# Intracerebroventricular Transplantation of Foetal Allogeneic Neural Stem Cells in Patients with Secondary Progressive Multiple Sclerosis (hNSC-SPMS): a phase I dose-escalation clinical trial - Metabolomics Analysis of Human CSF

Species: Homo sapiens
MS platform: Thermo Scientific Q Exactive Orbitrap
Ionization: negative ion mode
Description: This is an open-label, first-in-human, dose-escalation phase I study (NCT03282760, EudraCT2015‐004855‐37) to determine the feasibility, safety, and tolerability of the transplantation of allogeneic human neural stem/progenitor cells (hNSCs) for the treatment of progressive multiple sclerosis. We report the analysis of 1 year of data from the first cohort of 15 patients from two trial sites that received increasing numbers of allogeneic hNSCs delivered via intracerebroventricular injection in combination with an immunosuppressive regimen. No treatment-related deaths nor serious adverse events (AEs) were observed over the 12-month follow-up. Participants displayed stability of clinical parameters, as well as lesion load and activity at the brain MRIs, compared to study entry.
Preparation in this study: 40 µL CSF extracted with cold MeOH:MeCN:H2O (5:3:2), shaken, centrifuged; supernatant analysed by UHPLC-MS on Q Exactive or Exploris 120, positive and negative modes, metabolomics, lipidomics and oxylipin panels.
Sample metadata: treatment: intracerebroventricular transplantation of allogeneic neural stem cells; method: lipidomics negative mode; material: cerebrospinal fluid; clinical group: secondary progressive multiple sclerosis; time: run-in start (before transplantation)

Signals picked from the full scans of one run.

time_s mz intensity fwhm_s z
32 225.0617 6.1e4 11 -
32 150.9879 4.4e4 8 -
32 242.0379 2.2e4 8 -
32 308.9306 1.3e4 5 -
32 309.9317 9.8e3 2 -
32 326.9265 3.9e4 7 -
32 325.9267 1.8e4 7 -
33 224.0321 6.1e4 6 -
33 243.0358 1.6e4 12 -
33 262.9764 1.5e4 15 -
33 227.0042 1.2e4 7 -
33 244.1092 8.6e3 6 -
33 344.9796 1.5e4 15 -
33 263.1405 1.2e4 14 -
33 227.0219 1.1e4 13 -
33 256.1305 9.4e3 11 -
33 282.9953 9.1e3 7 -
33 282.1462 8.4e3 2 -
33 163.0505 8.3e3 2 -
33 150.0119 5.0e4 12 -
33 269.0133 1.8e4 40 -
33 200.9397 1.5e4 37 -
33 351.0164 1.5e4 19 -
33 671.0998 1.2e4 8 -
33 296.1618 1.2e4 37 -
33 194.0817 9.5e3 11 -
33 276.1721 7.8e3 4 -
34 533.1557 1.3e4 34 -
34 160.0871 1.2e4 42 -
34 265.1673 1.2e4 7 -
34 590.9893 1.2e4 8 -
34 614.9503 1.1e4 5 -
34 302.1624 9.8e3 17 -
34 136.0393 8.6e3 6 -
34 229.1445 8.3e3 2 -
34 157.0109 9.8e3 8 -
34 214.1891 9.1e3 4 -
35 237.1243 2.4e4 54 -
35 275.1150 9.6e3 4 -
35 226.0287 9.5e3 8 -
35 274.1313 8.2e3 4 -
35 696.9525 7.4e3 4 -
36 258.1359 1.2e4 35 -
36 276.1357 1.2e4 27 -
36 156.1021 1.1e4 35 -
36 258.1250 1.1e4 18 -
36 142.0400 8.8e3 3 -
36 130.0862 7.5e3 3 -
37 255.1717 1.1e4 30 -
37 161.0824 1.0e4 35 -
37 219.0885 9.8e3 33 -
37 228.1141 9.4e3 29 -
37 197.1542 8.6e3 5 -
37 230.1298 7.7e3 4 -
37 163.0613 1.1e4 34 -
37 291.1468 1.0e4 7 -
37 143.0815 1.0e4 5 -
37 212.0930 9.4e3 5 -
37 230.0934 8.2e3 3 -
37 253.1197 7.7e3 3 -
37 134.0600 7.4e3 3 -
38 165.0773 1.1e4 20 -
38 279.1466 1.1e4 25 -
38 213.1241 2.0e4 41 -
38 226.1085 9.5e3 3 -
38 272.1409 7.9e3 2 -
39 171.0669 2.5e4 40 -
39 224.1038 1.3e4 36 -
39 322.1776 1.3e4 30 -
39 235.1089 1.2e4 37 -
39 194.1181 8.5e3 12 -
39 190.0616 8.5e3 5 -
39 131.0353 1.2e4 35 -
39 321.1198 8.2e3 2 -
39 179.1183 7.8e3 4 -
40 272.1514 8.7e3 7 -
40 203.0292 8.6e3 4 -
40 213.0777 8.0e3 4 -
40 202.0290 1.1e4 4 -
40 281.1874 8.1e3 3 -
40 238.8917 7.9e3 4 -
40 241.0633 9.4e3 5 -
40 170.0716 9.3e3 4 -
40 288.1470 9.2e3 9 -
40 596.1217 8.8e3 11 -
40 208.0976 8.8e3 23 -
40 519.1036 8.6e3 10 -
41 262.1200 1.0e4 34 -
41 290.1516 9.8e3 10 -
41 183.0666 8.9e3 10 -
41 129.9746 1.1e4 11 -
41 186.0776 8.3e3 25 -
41 299.0811 7.9e3 7 -
41 146.0350 7.3e3 4 -
42 229.1444 8.4e3 24 -
42 133.0508 7.3e3 3 -
42 176.0922 1.2e4 34 -
42 165.0854 9.5e3 15 -
43 127.0865 3.9e4 47 -
43 194.8828 8.8e3 4 -
43 226.1559 8.3e3 4 -
43 265.1310 8.2e3 14 -
43 222.1135 7.9e3 5 -
43 151.0867 4.8e4 89 -
43 244.1093 1.0e4 4 -
43 293.1624 1.0e4 8 -
43 197.1179 9.9e3 6 -
43 201.1241 9.1e3 8 -
43 200.0930 8.3e3 12 -
44 271.1667 9.2e3 10 -
44 320.1983 8.6e3 13 -
44 271.1203 7.8e3 5 -
44 201.9404 2.0e4 41 -
44 140.0819 1.5e4 50 -
44 230.1045 1.2e4 37 -
44 232.1202 1.1e4 21 -
44 368.9407 8.6e3 8 -
44 154.1058 7.8e3 8 -
44 304.1671 7.6e3 8 -
45 191.1283 1.3e4 34 -
45 346.0562 1.1e4 36 -
45 242.1045 8.7e3 8 -
45 190.0617 7.6e3 6 -
45 274.1314 7.4e3 6 -
45 194.1294 7.2e3 4 -
45 308.1983 7.0e3 4 -
45 226.1085 8.8e3 5 -
45 303.1830 8.6e3 8 -
45 136.0393 8.5e3 7 -
45 182.1010 6.6e3 2 -
45 144.0557 2.0e4 43 -
45 198.0772 1.0e4 30 -
45 209.1041 9.6e3 14 -
45 198.0880 9.4e3 12 -
45 257.1407 9.4e3 18 -
45 152.9671 8.6e3 4 -
45 272.1514 8.2e3 12 -
45 189.1240 7.8e3 4 -
45 226.0287 6.8e3 3 -
46 264.9522 3.5e4 50 -
46 241.1095 1.4e4 38 -
46 305.1623 1.2e4 28 -
46 137.0346 1.1e4 37 -
46 243.1350 1.0e4 37 -
46 255.1250 9.8e3 13 -
46 181.0612 8.1e3 7 -
46 218.1045 1.0e4 10 -
46 191.1014 7.3e3 3 -
46 291.1830 7.3e3 5 -
47 166.9743 1.3e4 38 -
47 258.8681 8.9e3 9 -
47 246.1357 7.8e3 10 -
47 466.1117 6.8e3 5 -
47 158.8922 8.4e4 42 -
47 204.9035 4.6e4 54 -
47 198.9049 2.7e4 48 -
47 623.0015 1.2e4 21 -
47 183.1384 8.5e3 4 -
47 277.1310 6.6e3 4 -
47 277.1672 1.4e4 38 -
47 519.1037 8.6e3 5 -
47 172.0618 7.5e3 8 -
47 300.1470 7.3e3 4 -
48 252.1354 1.9e4 54 -
48 299.1516 8.3e3 5 -
48 213.0777 7.5e3 6 -
48 133.0760 6.3e3 2 -
48 288.1470 1.0e4 11 -
48 253.1197 9.8e3 6 -
48 265.1673 9.0e3 17 -
48 244.1093 8.9e3 7 -
48 173.0924 8.5e3 17 -
49 164.8947 9.1e4 44 -
49 236.1041 1.8e4 39 -
49 270.2524 8.9e3 4 -
49 187.1334 8.3e3 6 -
49 161.8932 8.5e4 51 -
49 201.9039 3.3e4 52 -
49 206.9057 2.1e4 48 -
49 291.1468 1.1e4 9 -
49 178.0867 1.1e4 33 -
49 324.1933 7.8e3 6 -
49 655.1594 6.8e3 2 -
50 292.1672 1.3e4 35 -
50 233.1406 1.1e4 34 -
50 226.1084 8.6e3 13 -
50 156.0769 7.5e3 6 -
50 135.0553 3.0e4 67 -
50 142.0400 9.8e3 22 -
50 242.1045 9.6e3 4 -
50 222.0883 9.5e3 24 -
50 252.1720 8.2e3 4 -
50 281.1874 8.1e3 3 -
50 244.1555 7.8e3 12 -
50 308.1984 6.9e3 4 -
50 152.9672 1.0e4 5 -
50 238.8917 9.5e3 21 -
50 187.0619 8.6e3 21 -
50 319.1778 8.3e3 11 -
50 133.0509 8.3e3 4 -
50 197.1179 7.9e3 4 -
50 188.0923 7.7e3 4 -
50 466.1117 7.7e3 2 -
50 237.1439 7.6e3 6 -
51 596.1219 9.1e3 10 -
51 210.0881 8.7e3 14 -
51 184.1166 8.6e3 11 -
51 316.9849 7.8e3 4 -
51 213.0777 7.0e3 3 -
51 216.0889 7.0e3 2 -
52 221.0930 1.0e4 8 -
52 239.2017 9.4e3 6 -
52 175.1333 7.8e3 3 -
52 182.1009 7.7e3 3 -
52 202.9029 3.3e4 52 -
52 202.0290 1.6e4 9 -
52 252.8654 1.0e4 11 -
52 272.1409 8.9e3 19 -
52 231.1138 8.5e3 5 -
52 285.1360 8.3e3 15 -
52 337.2364 7.4e3 3 -
52 257.1760 7.2e3 3 -
53 197.1179 8.9e3 5 -
53 293.1624 8.9e3 6 -
53 198.0880 7.4e3 4 -
53 146.0237 9.6e3 10 -
53 265.1309 9.0e3 6 -
54 218.1044 8.0e3 7 -
54 177.0771 3.2e4 31 -
54 194.1294 9.5e3 11 -
54 655.1599 8.1e3 5 -
54 187.1082 8.0e3 4 -
54 190.0617 7.2e3 5 -
54 207.0772 9.2e3 8 -
54 230.1299 8.3e3 9 -
54 302.1624 7.9e3 6 -
54 519.1036 7.8e3 10 -
54 187.1334 7.6e3 3 -
54 247.1453 7.2e3 6 -
54 201.1129 7.0e3 5 -
54 155.0704 6.8e3 2 -
55 304.1671 8.8e3 7 -
55 291.1468 8.6e3 7 -
55 226.1560 7.6e3 13 -
55 313.1776 8.3e3 3 -
56 159.1018 9.2e3 10 -
56 596.1017 8.4e3 4 -
57 212.1037 2.6e4 48 -
57 253.1197 9.2e3 3 -
57 307.1780 8.1e3 7 -
57 210.0881 9.6e3 4 -
57 141.0522 7.9e3 9 -
57 183.0666 7.3e3 10 -
57 150.0744 7.9e3 4 -
57 178.8877 7.7e3 12 -
58 293.1763 1.2e4 6 -
58 231.1138 6.8e3 4 -
58 351.0165 6.6e3 5 -
58 319.1778 7.9e3 6 -
58 133.0760 7.2e3 2 -
58 207.0772 7.1e3 2 -
59 499.0905 9.2e3 5 -
59 189.1239 8.4e3 5 -
59 279.1465 7.9e3 5 -
59 293.1625 9.3e3 8 -
59 214.1084 8.9e3 11 -
59 244.1093 8.9e3 8 -
59 146.0237 8.5e3 6 -
59 230.0934 7.5e3 5 -
59 167.0705 6.6e3 3 -
60 183.1021 9.5e3 28 -
60 290.1625 8.2e3 4 -
60 281.1874 8.2e3 6 -
60 279.1718 1.3e4 30 -
60 277.1561 1.1e4 9 -
60 195.1385 8.8e3 5 -
60 299.0811 8.4e3 3 -
60 242.1045 8.4e3 2 -
60 165.0855 8.3e3 19 -
60 270.1359 8.1e3 10 -
60 197.1178 8.0e3 6 -
60 227.0220 7.7e3 6 -
60 200.0928 7.7e3 4 -
60 182.1010 7.6e3 4 -
60 195.9053 7.5e3 4 -
60 237.1438 7.4e3 4 -
60 209.1041 6.9e3 3 -
60 247.1452 6.8e3 6 -
61 240.0640 1.8e4 22 -
61 223.1337 1.0e4 5 -
61 172.0873 6.9e3 11 -
62 234.9758 1.1e4 23 -
62 242.1509 8.4e3 2 -
62 244.9975 7.5e3 3 -
62 179.0558 7.2e3 8 -
62 250.8672 1.7e4 30 -
62 276.1357 9.1e3 3 -
62 399.0403 1.2e4 4 -
62 212.0929 9.3e3 14 -
62 183.1384 8.7e3 8 -
62 194.1294 8.2e3 4 -
62 198.0880 7.7e3 7 -
62 173.0924 6.7e3 3 -
63 258.8680 9.6e3 9 -
63 184.1166 9.1e3 8 -
63 265.1310 7.5e3 3 -
63 373.0109 7.3e3 2 -
63 201.1240 6.2e3 3 -
63 372.0663 1.1e4 20 -
63 255.0548 9.5e3 6 -
63 320.0339 8.9e3 4 -
63 510.1196 8.0e3 3 -
64 221.0930 9.7e3 6 -
64 163.0613 8.7e3 3 -
64 302.1623 8.2e3 3 -
64 233.1547 7.7e3 4 -
65 201.0615 1.0e4 13 -
65 177.8593 8.7e3 7 -
65 140.0707 7.4e4 47 -
65 135.0440 1.5e4 59 -
65 206.1294 1.5e4 39 -
65 257.1759 1.2e4 9 -
66 256.8659 3.2e4 50 -
66 138.0550 3.1e4 57 -
66 185.0926 2.1e4 30 -
66 268.1670 1.5e4 36 -
66 224.1289 1.4e4 38 -
66 217.0981 1.2e4 33 -
66 150.0663 1.1e5 47 1
66 137.0710 1.0e5 47 1
66 236.1402 6.1e4 68 -
66 250.1198 2.8e4 47 -
66 227.1400 2.7e4 49 -
66 199.1084 2.2e4 51 -
66 265.1560 1.9e4 7 -
66 203.9405 1.6e4 51 -
66 197.1540 1.5e4 3 -
67 400.9449 5.9e4 6 -
67 151.0503 4.2e4 55 -
67 396.9438 2.7e4 3 -
67 239.8714 2.7e4 40 -
67 175.0869 2.7e4 53 -
67 378.9518 1.9e4 7 -
67 242.1396 1.9e4 16 -
67 225.1605 1.7e4 38 -
67 191.1182 1.5e4 15 -
67 387.0976 1.3e4 7 -
67 155.0704 1.2e4 10 -
67 158.8922 7.8e4 13 -
67 238.8703 6.6e4 26 -
67 238.6709 6.0e4 6 -
67 222.9361 6.0e4 5 -
67 397.9453 5.9e4 4 -
67 240.8707 5.9e4 47 -
67 398.9441 5.4e4 4 -
67 321.0626 4.9e4 4 -
67 238.6766 4.8e4 2 -
67 399.9448 4.0e4 5 -
67 384.9499 3.8e4 7 -
67 261.0418 3.7e4 6 -
67 394.9461 3.2e4 5 -
67 233.1293 2.9e4 4 -
67 382.9490 2.8e4 3 -
67 224.6702 2.3e4 6 -
67 203.0289 2.2e4 5 -
67 239.1645 2.2e4 5 -
67 383.9502 2.2e4 8 -
67 381.9505 2.1e4 6 -
67 462.1370 2.1e4 2 -
67 253.8663 2.0e4 30 -
67 285.0649 1.9e4 4 -
67 199.0976 1.7e4 9 -
67 224.6757 1.7e4 6 -
67 375.0425 1.6e4 7 -
67 174.8600 1.5e4 5 -
67 143.0815 1.4e4 46 -
67 223.8399 1.4e4 5 -
67 194.8826 1.2e4 27 -
67 187.1081 1.0e4 10 -
67 402.9471 2.9e4 4 -
67 242.8730 2.7e4 36 -
67 466.1117 1.5e4 13 -
67 499.0903 1.4e4 13 -
67 158.0715 1.4e4 42 -
68 143.0452 6.6e4 49 -
68 130.0399 4.0e4 61 -
68 206.9962 4.0e4 4 -
68 204.9399 3.7e4 55 -
68 426.0225 2.6e4 43 -
68 283.0493 2.2e4 3 -
68 235.9737 1.9e4 7 -
68 214.1891 1.6e4 5 -
68 182.1179 1.3e4 38 -
68 170.0927 1.2e4 39 -
68 189.1240 1.1e4 6 -
68 192.9807 1.1e4 2 -
68 148.0869 9.3e3 4 -
68 132.9222 9.2e3 3 -
68 156.8939 8.9e4 11 -
68 150.0662 8.4e4 2 -
